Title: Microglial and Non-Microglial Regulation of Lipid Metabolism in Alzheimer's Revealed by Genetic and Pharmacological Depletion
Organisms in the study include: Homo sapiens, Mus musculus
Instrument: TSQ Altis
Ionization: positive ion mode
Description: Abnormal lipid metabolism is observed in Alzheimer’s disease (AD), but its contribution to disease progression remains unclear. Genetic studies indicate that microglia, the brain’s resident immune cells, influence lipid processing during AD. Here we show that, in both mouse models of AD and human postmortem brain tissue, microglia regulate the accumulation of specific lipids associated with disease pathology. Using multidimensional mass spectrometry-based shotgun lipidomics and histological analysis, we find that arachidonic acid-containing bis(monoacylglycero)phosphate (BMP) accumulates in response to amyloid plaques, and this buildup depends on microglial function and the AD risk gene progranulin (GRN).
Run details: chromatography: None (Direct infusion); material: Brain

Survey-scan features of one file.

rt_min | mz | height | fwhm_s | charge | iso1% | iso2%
0.84 | 867.5 | 6.7e5 | 8 | - | - | -
0.84 | 731.4 | 5.3e5 | 8 | - | - | -
0.84 | 518.8 | 5.3e5 | 4 | - | - | -
0.84 | 519.6 | 4.8e5 | 8 | - | - | -
0.84 | 520.2 | 4.2e5 | 11 | - | - | -
0.84 | 583.1 | 4.0e5 | 28 | - | - | -
0.84 | 927.8 | 3.9e5 | 5 | - | - | -
0.84 | 728.5 | 3.8e5 | 258 | - | - | -
0.84 | 895.6 | 3.8e5 | 13 | - | - | -
0.84 | 826.6 | 3.7e5 | 11 | - | - | -
0.84 | 709.9 | 3.7e5 | 7 | - | - | -
0.84 | 881.2 | 3.6e5 | 252 | - | - | -
0.84 | 870.7 | 3.6e5 | 5 | - | - | -
0.85 | 671.4 | 6.5e5 | 19 | - | - | -
0.85 | 674.0 | 4.3e5 | 6 | - | - | -
0.85 | 535.1 | 4.1e5 | 13 | - | - | -
0.85 | 618.4 | 3.9e5 | 13 | - | - | -
0.85 | 926.6 | 3.8e5 | 277 | - | - | -
0.85 | 936.5 | 3.7e5 | 255 | - | - | -
0.85 | 986.6 | 3.6e5 | 13 | 1 | 87 | -
0.85 | 960.0 | 3.5e5 | 7 | - | - | -
0.86 | 549.2 | 1.1e6 | 15 | - | - | -
0.86 | 550.4 | 1.1e6 | 8 | - | - | -
0.86 | 552.9 | 6.1e5 | 5 | - | - | -
0.86 | 750.2 | 5.6e5 | 7 | - | - | -
0.86 | 749.2 | 5.4e5 | 9 | - | - | -
0.86 | 711.4 | 5.3e5 | 269 | - | - | -
0.86 | 533.4 | 4.5e5 | 8 | - | - | -
0.86 | 667.2 | 4.3e5 | 272 | - | - | -
0.86 | 941.5 | 3.9e5 | 266 | - | - | -
0.86 | 903.5 | 3.7e5 | 27 | - | - | -
0.86 | 638.6 | 3.6e5 | 10 | - | - | -
0.87 | 536.2 | 7.6e5 | 8 | - | - | -
0.87 | 778.4 | 5.3e5 | 5 | - | - | -
0.87 | 751.7 | 4.4e5 | 5 | - | - | -
0.87 | 888.5 | 4.0e5 | 298 | - | - | -
0.87 | 920.7 | 3.7e5 | 271 | - | - | -
0.88 | 673.3 | 8.7e5 | 5 | - | - | -
0.88 | 944.7 | 7.1e5 | 9 | - | - | -
0.88 | 672.2 | 5.2e5 | 14 | - | - | -
0.88 | 944.1 | 4.6e5 | 6 | - | - | -
0.88 | 624.9 | 4.2e5 | 5 | - | - | -
0.88 | 889.6 | 3.9e5 | 8 | - | - | -
0.88 | 900.5 | 3.8e5 | 275 | - | - | -
0.88 | 570.6 | 3.7e5 | 9 | - | - | -
0.88 | 689.8 | 3.5e5 | 10 | - | - | -
0.89 | 699.4 | 5.8e5 | 19 | - | - | -
0.89 | 698.8 | 5.3e5 | 254 | - | - | -
0.89 | 855.4 | 5.0e5 | 11 | - | - | -
0.89 | 517.1 | 4.9e5 | 11 | - | - | -
0.89 | 506.2 | 4.3e5 | 19 | - | - | -
0.89 | 961.7 | 3.9e5 | 255 | - | - | -
0.89 | 733.0 | 3.9e5 | 258 | - | - | -
0.89 | 688.1 | 3.8e5 | 14 | - | - | -
0.89 | 650.4 | 3.7e5 | 262 | - | - | -
0.90 | 544.9 | 6.4e5 | 9 | - | - | -
0.90 | 567.6 | 6.2e5 | 6 | - | - | -
0.90 | 538.7 | 6.2e5 | 5 | - | - | -
0.90 | 780.8 | 5.9e5 | 8 | - | - | -
0.90 | 881.5 | 5.5e5 | 7 | - | - | -
0.90 | 882.6 | 5.2e5 | 252 | 1 | 67 | -
0.90 | 544.2 | 5.0e5 | 13 | - | - | -
0.90 | 546.2 | 4.7e5 | 8 | - | - | -
0.90 | 646.9 | 3.6e5 | 8 | - | - | -
0.90 | 933.5 | 3.5e5 | 257 | - | - | -
0.90 | 617.1 | 5.6e5 | 12 | - | - | -
0.90 | 710.5 | 5.2e5 | 276 | - | - | -
0.90 | 708.5 | 4.6e5 | 276 | - | - | -
0.90 | 587.1 | 4.3e5 | 23 | - | - | -
0.90 | 601.6 | 4.3e5 | 12 | - | - | -
0.90 | 561.0 | 4.3e5 | 20 | - | - | -
0.90 | 962.7 | 3.9e5 | 261 | - | - | -
0.90 | 532.6 | 3.9e5 | 4 | - | - | -
0.90 | 589.9 | 3.9e5 | 12 | - | - | -
0.90 | 575.8 | 3.9e5 | 15 | - | - | -
0.90 | 988.6 | 3.9e5 | 275 | - | - | -
0.90 | 671.7 | 3.7e5 | 5 | - | - | -
0.90 | 943.3 | 3.6e5 | 5 | - | - | -
0.91 | 653.3 | 7.1e5 | 3 | - | - | -
0.91 | 807.7 | 6.0e5 | 3 | - | - | -
0.91 | 654.4 | 5.8e5 | 247 | 1 | 68 | -
0.91 | 513.2 | 4.9e5 | 31 | - | - | -
0.91 | 617.5 | 4.8e5 | 253 | - | - | -
0.91 | 762.8 | 4.7e5 | 5 | 1 | 66 | -
0.91 | 573.0 | 4.6e5 | 7 | - | - | -
0.91 | 704.0 | 4.4e5 | 5 | - | - | -
0.91 | 878.5 | 4.4e5 | 9 | - | - | -
0.91 | 729.8 | 4.2e5 | 4 | - | - | -
0.91 | 649.1 | 3.8e5 | 249 | - | - | -
0.92 | 525.2 | 1.0e6 | 19 | - | - | -
0.92 | 524.2 | 7.1e5 | 5 | - | - | -
0.92 | 824.5 | 5.7e5 | 271 | - | - | -
0.92 | 810.2 | 5.1e5 | 4 | - | - | -
0.92 | 826.5 | 4.6e5 | 255 | - | - | -
0.92 | 717.3 | 4.6e5 | 250 | - | - | -
0.92 | 713.2 | 4.5e5 | 257 | 1 | 73 | -
0.92 | 594.9 | 4.5e5 | 8 | - | - | -
0.92 | 894.7 | 4.2e5 | 269 | - | - | -
0.92 | 597.8 | 4.0e5 | 8 | - | - | -
0.92 | 837.2 | 3.8e5 | 250 | - | - | -
0.92 | 518.2 | 3.7e5 | 29 | - | - | -
0.92 | 570.2 | 3.7e5 | 11 | - | - | -
0.92 | 973.0 | 3.5e5 | 4 | 1 | 75 | -
0.92 | 919.7 | 3.5e5 | 256 | - | - | -
0.93 | 606.3 | 9.9e5 | 3 | - | - | -
0.93 | 605.2 | 7.4e5 | 255 | - | - | -
0.93 | 553.3 | 6.6e5 | 7 | - | - | -
0.93 | 868.5 | 5.7e5 | 249 | - | - | -
0.93 | 613.4 | 5.3e5 | 251 | - | - | -
0.93 | 895.7 | 4.1e5 | 249 | - | - | -
0.93 | 552.3 | 4.0e5 | 3 | - | - | -
0.93 | 852.9 | 3.9e5 | 5 | - | - | -
0.93 | 910.5 | 3.6e5 | 254 | - | - | -
0.93 | 956.3 | 3.5e5 | 253 | - | - | -
0.93 | 863.0 | 3.5e5 | 255 | - | - | -
0.94 | 509.2 | 1.1e6 | 30 | 1 | 44 | -
0.94 | 565.2 | 9.9e5 | 20 | - | - | -
0.94 | 631.8 | 7.6e5 | 9 | - | - | -
0.94 | 692.6 | 7.3e5 | 5 | - | - | -
0.94 | 912.1 | 7.1e5 | 4 | - | - | -
0.94 | 759.5 | 6.4e5 | 275 | - | - | -
0.94 | 517.5 | 4.9e5 | 3 | - | - | -
0.94 | 636.6 | 4.5e5 | 17 | - | - | -
0.94 | 914.7 | 4.5e5 | 254 | 1 | 87 | -
0.94 | 916.7 | 4.3e5 | 4 | - | - | -
0.94 | 589.0 | 4.3e5 | 12 | - | - | -
0.94 | 851.4 | 4.2e5 | 250 | - | - | -
0.94 | 621.1 | 4.2e5 | 298 | - | - | -
0.94 | 721.1 | 4.0e5 | 250 | - | - | -
0.94 | 614.6 | 4.0e5 | 256 | - | - | -
0.94 | 558.7 | 3.9e5 | 20 | - | - | -
0.94 | 827.1 | 3.8e5 | 3 | - | - | -
0.94 | 579.7 | 3.8e5 | 6 | - | - | -
0.94 | 905.1 | 3.8e5 | 255 | - | - | -
0.94 | 860.4 | 3.6e5 | 252 | - | - | -
0.94 | 889.2 | 3.5e5 | 13 | - | - | -
0.95 | 773.6 | 5.4e5 | 270 | - | - | -
0.95 | 718.4 | 4.4e5 | 256 | - | - | -
0.95 | 957.6 | 3.7e5 | 254 | - | - | -
0.95 | 677.2 | 3.7e5 | 4 | - | - | -
0.95 | 659.0 | 3.5e5 | 254 | - | - | -
0.95 | 649.9 | 3.5e5 | 261 | - | - | -
0.95 | 512.1 | 6.4e5 | 8 | - | - | -
0.95 | 777.3 | 5.7e5 | 6 | - | - | -
0.95 | 839.5 | 5.6e5 | 309 | - | - | -
0.95 | 593.5 | 5.5e5 | 5 | - | - | -
0.95 | 904.6 | 5.5e5 | 245 | - | - | -
0.95 | 724.8 | 5.4e5 | 10 | - | - | -
0.95 | 931.9 | 5.1e5 | 264 | - | - | -
0.95 | 864.6 | 4.9e5 | 252 | - | - | -
0.95 | 827.6 | 4.7e5 | 259 | - | - | -
0.95 | 678.5 | 4.0e5 | 249 | - | - | -
0.95 | 616.5 | 3.7e5 | 255 | - | - | -
0.95 | 938.5 | 3.6e5 | 7 | - | - | -
0.95 | 582.7 | 3.6e5 | 8 | - | - | -
0.95 | 560.7 | 3.5e5 | 5 | - | - | -
0.96 | 726.4 | 4.3e5 | 246 | - | - | -
0.96 | 599.6 | 3.7e5 | 4 | - | - | -
0.96 | 831.0 | 3.6e5 | 8 | - | - | -
0.96 | 925.9 | 3.6e5 | 33 | - | - | -
0.97 | 529.4 | 6.3e5 | 3 | - | - | -
0.97 | 747.9 | 5.3e5 | 6 | - | - | -
0.97 | 521.1 | 5.3e5 | 30 | - | - | -
0.97 | 761.9 | 5.2e5 | 249 | - | - | -
0.97 | 907.5 | 4.8e5 | 6 | - | - | -
0.97 | 731.1 | 4.6e5 | 4 | - | - | -
0.97 | 865.4 | 4.4e5 | 260 | - | - | -
0.97 | 852.5 | 4.4e5 | 257 | - | - | -
0.97 | 875.5 | 4.0e5 | 279 | - | - | -
0.97 | 967.5 | 3.8e5 | 255 | - | - | -
0.97 | 568.1 | 3.7e5 | 3 | - | - | -
0.97 | 590.8 | 3.7e5 | 7 | - | - | -
0.97 | 594.2 | 3.6e5 | 10 | - | - | -
0.97 | 522.1 | 3.6e5 | 31 | - | - | -
0.97 | 927.7 | 3.5e5 | 250 | - | - | -
0.98 | 778.5 | 7.5e5 | 249 | - | - | -
0.98 | 748.5 | 5.5e5 | 267 | - | - | -
0.98 | 712.6 | 5.2e5 | 263 | - | - | -
0.98 | 746.1 | 5.1e5 | 245 | - | - | -
0.98 | 828.4 | 4.7e5 | 251 | - | - | -
0.98 | 691.3 | 4.5e5 | 278 | - | - | -
0.98 | 928.8 | 4.3e5 | 252 | - | - | -
0.98 | 718.8 | 4.1e5 | 249 | - | - | -
0.98 | 676.9 | 4.0e5 | 264 | - | - | -
0.98 | 619.4 | 4.0e5 | 252 | - | - | -
0.98 | 825.4 | 3.9e5 | 13 | - | - | -
0.98 | 672.8 | 3.8e5 | 247 | - | - | -
0.98 | 602.8 | 3.7e5 | 244 | - | - | -
0.98 | 578.2 | 3.6e5 | 10 | - | - | -
0.99 | 776.5 | 7.1e5 | 298 | - | - | -
0.99 | 595.3 | 6.6e5 | 13 | - | - | -
0.99 | 638.1 | 5.2e5 | 250 | - | - | -
0.99 | 854.1 | 4.7e5 | 243 | - | - | -
0.99 | 597.1 | 4.4e5 | 5 | - | - | -
0.99 | 607.5 | 4.4e5 | 247 | - | - | -
0.99 | 703.1 | 4.3e5 | 254 | - | - | -
0.99 | 686.6 | 4.2e5 | 250 | - | - | -
0.99 | 629.1 | 4.2e5 | 264 | - | - | -
0.99 | 657.0 | 4.2e5 | 248 | - | - | -
0.99 | 828.0 | 4.2e5 | 246 | - | - | -
0.99 | 620.1 | 4.2e5 | 250 | - | - | -
0.99 | 585.0 | 4.1e5 | 21 | - | - | -
0.99 | 892.7 | 3.8e5 | 243 | - | - | -
0.99 | 689.5 | 3.8e5 | 253 | - | - | -
0.99 | 645.0 | 3.6e5 | 256 | - | - | -
1.00 | 749.5 | 6.4e5 | 254 | - | - | -
1.00 | 567.2 | 6.0e5 | 33 | - | - | -
1.00 | 507.2 | 5.6e5 | 14 | - | - | -
1.00 | 636.9 | 5.4e5 | 2 | - | - | -
1.00 | 847.5 | 5.3e5 | 253 | - | - | -
1.00 | 711.8 | 4.9e5 | 257 | - | - | -
1.00 | 845.3 | 4.5e5 | 245 | - | - | -
1.00 | 888.8 | 4.4e5 | 245 | 1 | 77 | -
1.00 | 778.9 | 4.2e5 | 246 | - | - | -
1.00 | 657.5 | 4.2e5 | 250 | - | - | -
1.00 | 707.4 | 4.1e5 | 276 | - | - | -
1.00 | 675.6 | 4.0e5 | 245 | - | - | -
1.00 | 638.5 | 4.0e5 | 259 | - | - | -
1.00 | 905.6 | 4.0e5 | 270 | - | - | -
1.00 | 564.2 | 3.8e5 | 33 | - | - | -
1.00 | 887.7 | 3.8e5 | 266 | - | - | -
1.00 | 688.5 | 3.7e5 | 243 | - | - | -
1.00 | 980.5 | 3.7e5 | 250 | - | - | -
1.00 | 872.5 | 3.6e5 | 267 | - | - | -
1.00 | 958.9 | 3.5e5 | 250 | - | - | -
1.00 | 877.2 | 3.5e5 | 256 | - | - | -
1.00 | 729.0 | 6.0e5 | 260 | - | - | -
1.00 | 727.5 | 5.6e5 | 274 | - | - | -
1.00 | 729.6 | 4.9e5 | 246 | - | - | -
1.00 | 831.5 | 4.9e5 | 257 | - | - | -
1.00 | 884.6 | 4.0e5 | 253 | - | - | -
1.00 | 853.3 | 4.0e5 | 246 | - | - | -
1.00 | 630.3 | 3.8e5 | 249 | - | - | -
1.00 | 901.8 | 3.8e5 | 250 | - | - | -
1.00 | 825.8 | 3.7e5 | 258 | - | - | -
1.00 | 713.7 | 3.6e5 | 244 | - | - | -
5.02 | 829.7 | 5.1e5 | 257 | - | - | -
5.03 | 639.7 | 4.0e5 | 253 | - | - | -
5.03 | 863.5 | 3.8e5 | 269 | - | - | -
5.03 | 613.1 | 3.7e5 | 18 | - | - | -
5.04 | 634.6 | 3.5e5 | 244 | - | - | -
5.07 | 669.6 | 3.9e5 | 6 | - | - | -
5.08 | 876.6 | 5.7e5 | 4 | - | - | -
5.10 | 730.4 | 6.6e5 | 272 | - | - | -
5.11 | 870.6 | 5.3e5 | 20 | 1 | 42 | -
5.11 | 660.1 | 4.7e5 | 11 | - | - | -
5.11 | 661.1 | 4.5e5 | 279 | - | - | -
5.11 | 809.9 | 4.4e5 | 5 | - | - | -
5.11 | 646.7 | 3.5e5 | 6 | - | - | -
5.12 | 759.7 | 4.7e5 | 249 | - | - | -
5.12 | 828.7 | 3.8e5 | 10 | - | - | -
5.12 | 853.5 | 3.7e5 | 51 | - | - | -
5.14 | 913.6 | 7.2e5 | 6 | - | - | -
5.14 | 601.0 | 4.5e5 | 8 | - | - | -
5.14 | 822.1 | 3.8e5 | 6 | - | - | -
5.14 | 727.1 | 3.6e5 | 10 | - | - | -
5.15 | 632.5 | 5.3e5 | 10 | - | - | -
5.18 | 631.6 | 4.4e5 | 12 | - | - | -
5.18 | 749.1 | 3.9e5 | 22 | - | - | -
5.19 | 665.2 | 3.6e5 | 12 | - | - | -
5.19 | 664.7 | 3.6e5 | 257 | - | - | -
5.20 | 821.6 | 9.4e5 | 13 | 1 | 42 | -
5.20 | 830.2 | 3.7e5 | 7 | - | - | -
5.22 | 764.5 | 1.3e6 | 358 | - | - | -
5.22 | 763.5 | 7.4e5 | 70 | - | - | -
5.22 | 621.3 | 6.9e5 | 5 | 1 | 62 | -
5.22 | 892.5 | 3.9e5 | 30 | - | - | -
5.22 | 850.8 | 3.6e5 | 6 | - | - | -
5.23 | 724.7 | 6.0e5 | 7 | - | - | -
5.23 | 829.4 | 4.0e5 | 13 | - | - | -
5.24 | 641.2 | 5.1e5 | 263 | - | - | -
5.24 | 748.7 | 4.4e5 | 18 | - | - | -
5.24 | 675.2 | 3.9e5 | 265 | - | - | -
5.24 | 893.1 | 3.6e5 | 6 | - | - | -
5.26 | 983.5 | 4.0e5 | 275 | - | - | -
5.26 | 639.1 | 3.5e5 | 21 | - | - | -
5.27 | 901.8 | 4.2e5 | 10 | - | - | -
5.28 | 646.2 | 4.3e5 | 4 | - | - | -
5.28 | 888.9 | 3.6e5 | 5 | - | - | -
5.30 | 684.4 | 5.3e5 | 6 | - | - | -
5.30 | 853.8 | 3.8e5 | 13 | - | - | -
5.30 | 609.5 | 3.8e5 | 260 | - | - | -
5.32 | 877.6 | 4.3e5 | 60 | - | - | -
5.32 | 981.2 | 3.5e5 | 14 | 1 | 89 | -
5.34 | 830.6 | 8.1e5 | 7 | - | - | -
5.34 | 611.3 | 4.0e5 | 13 | - | - | -
5.34 | 745.5 | 3.8e5 | 17 | - | - | -
5.34 | 751.2 | 3.5e5 | 13 | - | - | -
5.36 | 687.4 | 3.9e5 | 27 | - | - | -
5.38 | 627.2 | 4.9e5 | 55 | - | - | -
5.38 | 916.4 | 4.4e5 | 26 | - | - | -
5.38 | 686.5 | 4.3e5 | 10 | - | - | -
5.38 | 822.1 | 3.5e5 | 9 | - | - | -
5.39 | 710.6 | 4.5e5 | 18 | 1 | 66 | -
5.39 | 773.3 | 4.5e5 | 9 | - | - | -
5.39 | 666.0 | 4.0e5 | 20 | - | - | -
5.39 | 881.5 | 3.5e5 | 32 | - | - | -
5.40 | 710.9 | 5.9e5 | 5 | 1 | 50 | -
5.42 | 886.5 | 5.3e5 | 3 | 1 | 56 | -
5.42 | 634.9 | 4.1e5 | 11 | - | - | -
5.42 | 825.5 | 3.9e5 | 39 | - | - | -
5.43 | 748.2 | 5.9e5 | 37 | - | - | -
5.43 | 731.0 | 4.1e5 | 7 | - | - | -
5.43 | 647.6 | 3.9e5 | 17 | - | - | -
5.44 | 806.7 | 5.5e5 | 9 | - | - | -
5.44 | 647.0 | 4.9e5 | 5 | - | - | -
5.44 | 747.1 | 4.8e5 | 18 | - | - | -
5.44 | 618.4 | 3.5e5 | 15 | - | - | -
5.46 | 960.4 | 3.8e5 | 6 | - | - | -
5.46 | 712.2 | 3.7e5 | 5 | - | - | -
5.47 | 964.5 | 3.5e5 | 297 | - | - | -
5.48 | 852.3 | 5.6e5 | 13 | - | - | -
5.48 | 715.6 | 5.0e5 | 6 | - | - | -
5.50 | 662.0 | 6.6e5 | 3 | - | - | -
5.50 | 662.8 | 5.4e5 | 11 | 1 | 44 | -
5.50 | 613.3 | 4.2e5 | 34 | - | - | -
5.51 | 703.5 | 4.2e5 | 22 | - | - | -
5.52 | 893.5 | 6.0e5 | 4 | - | - | -
5.54 | 674.2 | 3.9e5 | 26 | - | - | -
5.54 | 915.7 | 3.5e5 | 10 | 1 | 77 | -
5.55 | 867.6 | 4.3e5 | 23 | - | - | -
5.56 | 778.0 | 7.9e5 | 6 | 1 | 57 | -
5.58 | 803.5 | 1.0e6 | 13 | - | - | -
5.58 | 629.4 | 6.4e5 | 12 | - | - | -
5.58 | 948.1 | 4.8e5 | 7 | - | - | -
5.58 | 632.8 | 4.1e5 | 11 | - | - | -
5.59 | 710.2 | 5.7e5 | 18 | - | - | -
5.59 | 709.4 | 5.4e5 | 9 | - | - | -
5.59 | 826.8 | 5.2e5 | 16 | - | - | -
5.60 | 752.1 | 5.1e5 | 10 | - | - | -
5.62 | 601.0 | 4.7e5 | 14 | 1 | 62 | -
5.62 | 706.5 | 4.3e5 | 22 | - | - | -
5.63 | 652.4 | 8.7e5 | 9 | - | - | -
5.63 | 720.5 | 3.8e5 | 309 | - | - | -
5.63 | 833.5 | 3.6e5 | 24 | - | - | -
5.64 | 673.1 | 6.1e5 | 5 | - | - | -
5.64 | 620.8 | 4.2e5 | 11 | - | - | -
5.66 | 929.3 | 3.8e5 | 5 | - | - | -
5.66 | 720.8 | 3.5e5 | 19 | - | - | -
5.67 | 601.3 | 7.7e5 | 3 | - | - | -
5.67 | 639.2 | 4.8e5 | 60 | - | - | -
5.68 | 886.2 | 3.5e5 | 7 | - | - | -
5.70 | 778.5 | 1.0e6 | 10 | - | - | -
5.71 | 710.7 | 4.8e5 | 10 | - | - | -
5.71 | 714.8 | 4.3e5 | 7 | - | - | -
5.71 | 869.6 | 3.6e5 | 18 | - | - | -
5.72 | 730.4 | 5.2e5 | 62 | - | - | -
5.72 | 698.3 | 5.1e5 | 44 | - | - | -
5.72 | 751.2 | 3.5e5 | 13 | - | - | -
5.74 | 637.4 | 5.9e5 | 15 | - | - | -
5.74 | 801.5 | 5.8e5 | 40 | - | - | -
5.74 | 940.7 | 4.3e5 | 4 | - | - | -
5.74 | 685.0 | 3.6e5 | 28 | - | - | -
5.74 | 829.0 | 3.5e5 | 10 | - | - | -
5.75 | 915.5 | 4.5e5 | 34 | - | - | -
5.76 | 603.5 | 3.8e5 | 35 | - | - | -
5.76 | 912.4 | 3.7e5 | 22 | - | - | -
5.78 | 655.2 | 4.5e5 | 33 | - | - | -
5.78 | 785.7 | 4.1e5 | 7 | - | - | -
5.78 | 844.7 | 4.0e5 | 15 | - | - | -
5.78 | 644.7 | 3.5e5 | 7 | - | - | -
5.79 | 746.4 | 5.3e5 | 38 | - | - | -
5.80 | 734.2 | 5.7e5 | 12 | - | - | -
5.80 | 908.5 | 4.6e5 | 11 | 1 | 57 | -
5.80 | 730.1 | 4.2e5 | 10 | - | - | -
5.82 | 631.6 | 4.3e5 | 18 | - | - | -
5.82 | 763.7 | 3.9e5 | 6 | - | - | -
5.82 | 969.5 | 3.5e5 | 10 | - | - | -
5.83 | 733.5 | 5.7e5 | 13 | - | - | -
5.83 | 750.2 | 3.9e5 | 35 | - | - | -
5.83 | 704.7 | 3.8e5 | 5 | - | - | -
5.85 | 747.3 | 7.4e5 | 3 | - | - | -
5.85 | 610.1 | 4.0e5 | 13 | - | - | -
5.85 | 709.5 | 3.6e5 | 9 | - | - | -
5.86 | 803.1 | 4.4e5 | 6 | - | - | -
5.86 | 800.8 | 4.1e5 | 13 | - | - | -
5.87 | 805.5 | 8.6e5 | 308 | - | - | -
5.87 | 674.9 | 3.5e5 | 3 | - | - | -
5.89 | 731.5 | 4.4e5 | 23 | - | - | -
5.90 | 896.5 | 5.1e5 | 18 | - | - | -
5.90 | 897.5 | 5.0e5 | 10 | - | - | -
5.90 | 844.0 | 4.1e5 | 15 | 1 | 61 | -
5.90 | 634.8 | 3.6e5 | 10 | - | - | -
5.91 | 635.2 | 3.7e5 | 31 | - | - | -
5.91 | 703.3 | 3.6e5 | 7 | - | - | -
5.93 | 674.4 | 4.5e5 | 6 | - | - | -
5.93 | 825.2 | 3.6e5 | 10 | - | - | -
5.93 | 659.2 | 3.5e5 | 47 | - | - | -
5.94 | 686.9 | 5.2e5 | 8 | - | - | -
5.94 | 731.1 | 4.6e5 | 8 | - | - | -
5.94 | 636.3 | 4.0e5 | 40 | - | - | -
5.94 | 905.7 | 3.6e5 | 40 | - | - | -
5.95 | 641.3 | 5.2e5 | 45 | - | - | -
5.95 | 862.6 | 4.4e5 | 39 | - | - | -
5.95 | 868.5 | 3.6e5 | 38 | - | - | -
5.97 | 651.1 | 4.8e5 | 22 | - | - | -
5.97 | 934.6 | 4.1e5 | 8 | - | - | -
5.97 | 607.8 | 4.1e5 | 5 | - | - | -
5.97 | 707.5 | 3.8e5 | 7 | - | - | -
5.97 | 857.7 | 3.8e5 | 18 | - | - | -
